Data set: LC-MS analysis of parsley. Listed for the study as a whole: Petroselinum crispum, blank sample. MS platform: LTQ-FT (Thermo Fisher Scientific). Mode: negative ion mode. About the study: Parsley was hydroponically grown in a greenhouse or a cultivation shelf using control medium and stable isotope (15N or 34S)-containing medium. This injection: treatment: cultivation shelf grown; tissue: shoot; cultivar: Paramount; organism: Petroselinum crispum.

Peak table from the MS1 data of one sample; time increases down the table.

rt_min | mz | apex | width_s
6.31 | 612.6506 | 1.6e3 | 170
6.31 | 748.6527 | 1.5e3 | 162
6.66 | 257.9139 | 1.2e3 | 117
6.97 | 285.9079 | 2.4e3 | 235
6.97 | 206.9725 | 8.8e2 | 157
7.29 | 675.7610 | 1.1e3 | 159
7.29 | 356.8284 | 9.5e2 | 195
7.95 | 267.0721 | 1.7e3 | 195
8.61 | 281.9496 | 2.1e3 | 156
8.61 | 270.0907 | 1.5e3 | 235
8.93 | 179.0560 | 8.8e2 | 137
16.70 | 483.0758 | 4.7e3 | 125
17.30 | 255.0722 | 2.6e3 | 280
17.61 | 239.0774 | 3.6e3 | 143
18.22 | 309.0224 | 1.9e3 | 128
18.83 | 377.0852 | 4.4e3 | 110
18.83 | 216.9754 | 2.8e3 | 92
19.13 | 404.1039 | 4.9e3 | 128
19.44 | 161.0453 | 3.2e3 | 162
19.44 | 208.0544 | 2.0e3 | 73
19.74 | 431.1036 | 4.7e3 | 180
19.74 | 226.0648 | 4.2e3 | 287
20.05 | 520.7190 | 4.5e3 | 198
20.05 | 227.0649 | 2.0e3 | 107
20.31 | 341.1458 | 4.3e3 | 89
23.38 | 209.0666 | 3.0e3 | 143
24.60 | 193.0352 | 4.3e3 | 522
60.18 | 635.1631 | 3.2e3 | 87
60.71 | 161.0455 | 4.6e3 | 251
61.01 | 385.1336 | 4.4e3 | 381
61.62 | 399.1497 | 4.2e3 | 164
61.93 | 391.1602 | 4.5e3 | 1789
62.84 | 560.3248 | 4.8e3 | 258
63.14 | 339.1793 | 1.6e3 | 148
64.06 | 748.6392 | 4.6e3 | 146
64.36 | 297.1192 | 3.3e3 | 399
65.00 | 161.0455 | 4.0e3 | 112
65.31 | 182.0747 | 4.4e3 | 202
66.22 | 1127.6420 | 3.8e3 | 110
66.53 | 419.2474 | 3.9e3 | 423
